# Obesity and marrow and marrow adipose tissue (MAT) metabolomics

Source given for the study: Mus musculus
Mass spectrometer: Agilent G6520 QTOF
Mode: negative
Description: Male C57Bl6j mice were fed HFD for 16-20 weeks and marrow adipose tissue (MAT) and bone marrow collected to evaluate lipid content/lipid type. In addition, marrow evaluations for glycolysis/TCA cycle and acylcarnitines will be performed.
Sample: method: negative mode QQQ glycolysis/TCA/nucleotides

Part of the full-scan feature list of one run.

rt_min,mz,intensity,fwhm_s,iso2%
32.29,329.926,8.0e2,8,-
32.30,488.284,1.3e3,54,-
32.32,260.922,9.1e2,7,-
32.35,347.090,1.3e3,41,-
32.35,193.059,8.5e2,13,-
32.37,253.019,1.2e3,22,-
32.37,194.913,1.1e3,12,-
32.37,463.271,9.0e2,16,-
32.38,317.095,9.1e2,40,-
32.42,335.907,1.2e3,37,-
32.42,275.111,9.2e2,9,-
32.43,257.821,1.3e3,73,-
32.43,346.882,9.1e2,50,-
32.45,389.022,7.8e2,13,-
32.47,253.219,9.6e2,67,-
32.48,250.042,1.5e3,20,-
32.48,177.041,1.2e3,13,-
32.48,444.241,9.2e2,30,-
32.50,241.220,9.5e2,75,-
32.52,330.977,1.7e3,78,-
32.52,356.998,1.4e3,96,-
32.52,365.032,8.8e2,97,-
32.52,293.180,8.1e2,44,-
32.53,341.036,1.4e3,184,-
32.53,326.027,1.0e3,16,-
32.55,337.902,1.3e3,21,-
32.57,463.273,9.0e2,25,-
32.58,171.140,1.1e3,23,-
32.58,516.284,8.2e2,31,-
32.60,331.101,1.1e3,31,-
32.60,275.106,9.8e2,6,-
32.60,635.360,8.0e2,54,-
32.62,171.138,9.0e2,6,-
32.63,325.186,1.1e3,66,-
32.63,193.056,1.0e3,100,-
32.63,260.922,8.7e2,35,-
32.65,472.250,1.1e3,24,-
32.65,288.073,1.1e3,7,-
32.65,191.023,9.4e2,25,-
32.65,502.259,9.2e2,20,-
32.67,253.019,1.1e3,16,-
32.67,372.139,7.7e2,72,-
32.68,444.248,8.4e2,14,-
32.70,326.025,1.1e3,25,-
32.70,331.922,9.7e2,48,-
32.73,365.894,1.1e3,13,-
32.73,473.273,8.2e2,9,-
32.75,227.204,1.3e3,112,-
32.75,517.284,7.7e2,46,-
32.77,288.070,1.4e3,96,-
32.77,276.053,1.3e3,199,-
32.80,257.928,1.6e3,178,-
32.82,250.043,1.0e3,7,-
32.83,212.932,1.5e3,126,-
32.85,335.905,1.4e3,37,-
32.85,275.110,8.1e2,9,-
32.87,209.066,1.2e3,62,-
32.87,338.899,8.8e2,75,-
32.87,317.095,7.9e2,10,-
32.88,488.276,1.1e3,30,-
32.88,389.123,8.5e2,28,-
32.88,365.034,8.2e2,24,-
32.88,329.928,8.0e2,50,-
32.90,513.297,1.2e3,43,-
32.90,297.032,1.0e3,66,-
32.90,531.296,8.0e2,17,-
32.92,230.988,9.7e2,23,-
32.93,304.065,1.1e3,46,-
32.93,171.139,9.7e2,54,-
32.93,136.892,8.1e2,28,-
32.95,255.825,1.3e3,62,-
32.95,444.241,8.1e2,19,-
32.96,263.059,1.4e3,94,-
32.96,253.023,1.3e3,7,-
32.96,463.268,7.8e2,17,-
32.98,365.893,1.0e3,80,-
32.98,502.259,9.4e2,17,-
32.98,270.901,7.9e2,33,-
33.00,265.150,9.4e2,66,-
33.03,193.056,1.2e3,111,-
33.03,326.023,1.0e3,10,-
33.05,331.100,9.8e2,14,-
33.06,337.902,1.2e3,56,-
33.06,272.887,9.5e2,11,-
33.08,276.935,1.1e3,47,-
33.08,346.881,8.0e2,19,-
33.10,326.027,1.1e3,8,-
33.10,195.037,8.6e2,17,-
33.11,235.925,7.9e2,22,-
33.16,250.044,1.2e3,19,-
33.18,488.277,1.1e3,25,-
33.18,299.203,8.0e2,9,-
33.20,472.250,1.0e3,35,-
33.20,198.955,7.8e2,11,-
33.23,502.261,9.1e2,24,-
33.23,241.217,8.3e2,9,-
33.25,250.981,1.3e3,18,-
33.25,253.019,1.2e3,8,-
33.25,515.283,1.2e3,65,-
33.28,331.103,8.8e2,13,-
33.30,230.987,8.7e2,25,-
33.31,326.024,9.0e2,7,-
33.35,335.908,1.1e3,18,-
33.35,529.295,1.0e3,34,-
33.35,317.096,8.7e2,21,-
33.40,250.984,1.3e3,39,-
33.41,388.135,1.1e3,28,-
33.43,403.000,1.0e3,42,-
33.45,297.030,9.3e2,31,-
33.46,331.100,9.0e2,17,-
33.46,444.241,8.9e2,37,-
33.46,136.893,7.9e2,9,-
33.48,461.275,1.4e3,21,-
33.48,195.039,7.6e2,8,-
33.48,517.283,7.6e2,4,-
33.50,209.070,1.0e3,10,-
33.50,260.922,7.8e2,70,-
33.53,326.025,1.1e3,34,-
33.55,329.928,9.1e2,19,-
33.55,227.205,8.4e2,4,-
33.55,472.247,8.2e2,11,-
33.56,461.271,1.4e3,6,-
33.56,250.042,1.1e3,25,-
33.56,331.923,8.6e2,45,-
33.61,209.066,1.0e3,16,-
33.61,304.068,8.3e2,11,-
33.61,463.269,8.0e2,30,-
33.63,529.290,1.1e3,90,-
33.63,488.281,9.8e2,13,-
33.64,230.986,8.3e2,13,-
33.64,513.299,8.1e2,7,-
33.64,297.034,7.6e2,7,-
33.66,331.105,8.7e2,9,-
33.73,316.067,1.3e3,31,-
33.73,164.838,9.1e2,68,-
33.73,272.886,8.5e2,18,-
33.73,502.257,8.5e2,16,-
33.74,209.069,1.1e3,15,-
33.74,255.826,1.1e3,18,-
33.74,263.060,1.1e3,8,-
33.74,515.287,9.4e2,12,-
33.76,470.259,1.3e3,35,-
33.83,388.136,1.0e3,25,-
33.83,191.021,8.2e2,18,-
33.83,331.927,8.2e2,13,-
33.84,329.924,7.9e2,10,-
33.84,265.151,7.6e2,16,-
33.86,285.102,1.4e3,119,-
33.86,430.977,1.0e3,33,-
33.88,501.268,1.2e3,45,-
33.89,180.993,1.0e3,62,-
33.91,488.278,1.2e3,30,-
33.93,253.020,1.3e3,11,-
33.93,325.185,1.1e3,24,-
33.93,331.101,1.1e3,10,-
33.93,276.935,1.0e3,62,-
33.93,250.044,1.0e3,14,-
33.93,136.936,8.6e2,14,-
33.93,389.120,8.5e2,17,-
33.93,195.034,8.3e2,13,-
33.93,338.901,7.7e2,25,-
33.96,198.959,8.9e2,11,-
33.98,269.249,9.6e2,64,-
33.99,230.989,1.0e3,53,-
34.01,330.977,1.4e3,34,-
34.01,198.957,9.5e2,66,-
34.03,275.108,1.0e3,34,-
34.04,171.140,9.8e2,10,-
34.04,250.042,9.5e2,18,-
34.08,297.034,8.0e2,13,-
34.09,253.018,9.1e2,10,-
34.09,297.030,8.0e2,19,-
34.13,177.042,1.3e3,13,-
34.14,329.098,1.1e3,7,-
34.14,486.253,1.0e3,36,-
34.16,311.908,1.3e3,8,-
34.16,317.095,7.7e2,9,-
34.18,209.066,1.2e3,59,-
34.18,388.133,1.1e3,12,-
34.18,394.978,9.2e2,11,-
34.18,293.893,8.2e2,49,-
34.18,472.253,8.2e2,30,-
34.19,470.255,8.9e2,8,-
34.19,389.018,7.7e2,5,-
34.27,198.959,7.6e2,8,-
34.29,241.219,9.6e2,63,-
34.32,250.984,1.3e3,23,-
34.34,517.278,8.2e2,32,-
34.36,396.870,1.2e3,14,-
34.37,444.242,8.1e2,31,-
34.41,263.058,1.2e3,34,-
34.41,501.270,9.4e2,12,-
34.42,290.910,1.3e3,59,-
34.42,288.070,1.3e3,31,-
34.42,136.892,8.0e2,7,-
34.44,241.221,9.3e2,9,-
34.44,433.298,8.2e2,11,-
34.51,285.102,1.4e3,18,-
34.52,515.283,1.1e3,50,-
34.52,488.275,9.7e2,8,-
34.52,272.888,8.4e2,45,-
34.57,177.043,1.3e3,29,-
34.57,250.046,9.8e2,20,-
34.57,241.218,8.3e2,8,-
34.57,230.990,8.0e2,14,-
34.59,276.936,1.0e3,20,-
34.61,331.100,9.4e2,35,-
34.61,293.184,7.7e2,15,-
34.62,331.103,1.0e3,13,-
34.64,318.068,8.2e2,18,-
34.69,389.124,9.1e2,19,-
34.71,208.072,1.5e3,9,-
34.72,330.978,1.5e3,26,-
34.72,285.106,1.0e3,6,-
34.72,515.278,9.4e2,8,-
34.76,171.139,9.5e2,42,-
34.77,488.275,8.3e2,14,-
34.79,317.102,7.9e2,8,-
